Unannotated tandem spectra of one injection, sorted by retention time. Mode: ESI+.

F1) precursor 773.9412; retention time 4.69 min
```
136.075=5
216.141=5
315.198=3
319.239=3
337.250=15
338.252=5
462.263=100
463.268=38
464.259=11
480.274=75
481.279=12
482.280=6
498.284=66
499.289=14
500.289=7
512.294=3
516.292=27
517.301=11
520.257=4
554.257=4
```

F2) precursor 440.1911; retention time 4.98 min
```
117.034=10
145.026=17
147.043=5
149.062=5
151.108=4
165.082=4
177.054=100
178.048=6
178.127=4
189.165=4
198.111=6
202.109=4
245.120=5
251.072=6
261.136=5
265.085=4
325.104=9
351.078=13
355.173=4
355.198=4
```

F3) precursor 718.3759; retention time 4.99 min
```
86.096=11
120.079=39
129.102=10
185.126=10
186.080=9
201.119=8
234.142=26
235.108=10
241.078=22
257.158=9
259.090=13
274.111=8
285.155=11
302.129=32
330.126=100
331.130=18
332.127=9
347.222=12
401.164=88
402.165=19
403.167=9
418.262=22
422.754=16
427.217=8
428.218=13
489.291=20
490.309=10
500.225=32
501.237=19
540.300=12
560.334=53
561.341=17
569.274=8
659.407=16
716.313=8
716.434=20
```

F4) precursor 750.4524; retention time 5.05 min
```
462.263=5
464.279=100
465.279=30
466.280=16
482.287=27
483.301=6
500.302=4
```

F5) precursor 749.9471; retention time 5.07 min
```
201.157=4
464.211=6
464.276=100
465.216=5
465.278=33
466.290=9
482.285=22
483.291=12
484.290=4
500.290=8
501.299=4
502.272=4
```

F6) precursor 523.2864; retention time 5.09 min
```
84.081=3
119.044=4
120.075=3
121.102=3
135.045=3
135.117=3
137.091=3
143.115=3
146.100=4
148.002=100
151.008=3
169.096=4
176.111=3
177.049=3
184.068=4
197.130=5
201.160=3
202.168=9
209.097=4
215.181=4
227.095=4
229.195=3
251.102=4
254.185=3
302.089=3
318.164=4
341.301=3
355.187=4
361.258=9
464.285=3
486.264=27
487.264=21
488.254=5
502.228=5
504.275=9
```

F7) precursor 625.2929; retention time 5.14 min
```
331.955=3
393.970=3
475.988=4
477.986=8
540.006=16
541.006=5
558.016=5
622.025=100
623.028=37
```

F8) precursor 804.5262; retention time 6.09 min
```
104.107=28
120.075=5
146.978=3
184.076=4
337.272=5
431.212=38
432.212=7
468.298=7
490.284=100
491.288=12
492.300=5
493.285=3
```

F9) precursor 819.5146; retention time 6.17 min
```
238.249=19
239.251=5
256.259=16
336.225=3
392.251=13
393.251=4
410.260=100
411.264=18
```

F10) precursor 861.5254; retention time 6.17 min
```
155.007=5
198.047=3
216.057=4
238.248=8
256.260=7
280.257=6
311.253=96
312.257=21
367.217=3
391.216=9
392.224=4
392.249=7
410.261=66
411.263=15
434.259=31
435.260=8
452.271=100
453.272=20
454.276=6
```

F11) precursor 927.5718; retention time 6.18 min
```
86.099=5
104.102=7
181.091=4
184.067=19
311.250=4
410.264=13
452.270=4
474.249=7
476.305=3
478.297=4
480.348=3
500.307=4
516.296=6
518.316=100
519.316=29
520.324=6
```

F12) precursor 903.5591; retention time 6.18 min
```
84.078=4
87.051=6
104.105=18
184.020=5
184.072=96
311.253=38
312.236=8
312.268=10
315.127=6
389.202=5
391.230=6
434.265=32
435.278=8
436.268=5
452.274=100
453.280=22
454.279=14
454.323=29
454.376=5
454.916=5
455.296=5
455.326=8
456.300=8
474.265=6
494.256=9
494.317=32
495.332=20
496.239=5
496.304=6
496.339=6
497.214=5
529.236=5
540.136=6
540.295=15
592.364=19
851.471=6
```

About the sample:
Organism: Mus musculus
Instrument: maXis
Study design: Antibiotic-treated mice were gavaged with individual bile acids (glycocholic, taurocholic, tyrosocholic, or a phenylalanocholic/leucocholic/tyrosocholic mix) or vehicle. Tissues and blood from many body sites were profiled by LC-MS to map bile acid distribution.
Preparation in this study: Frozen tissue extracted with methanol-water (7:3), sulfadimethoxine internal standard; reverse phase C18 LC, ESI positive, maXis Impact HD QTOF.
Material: stomach
Method: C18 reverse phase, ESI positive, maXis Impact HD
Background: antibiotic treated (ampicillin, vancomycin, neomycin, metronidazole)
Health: healthy
Extract: methanol-water (7:3)
Treatment: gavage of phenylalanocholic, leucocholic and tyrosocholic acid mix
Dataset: Antibiotic Mice All Tissue
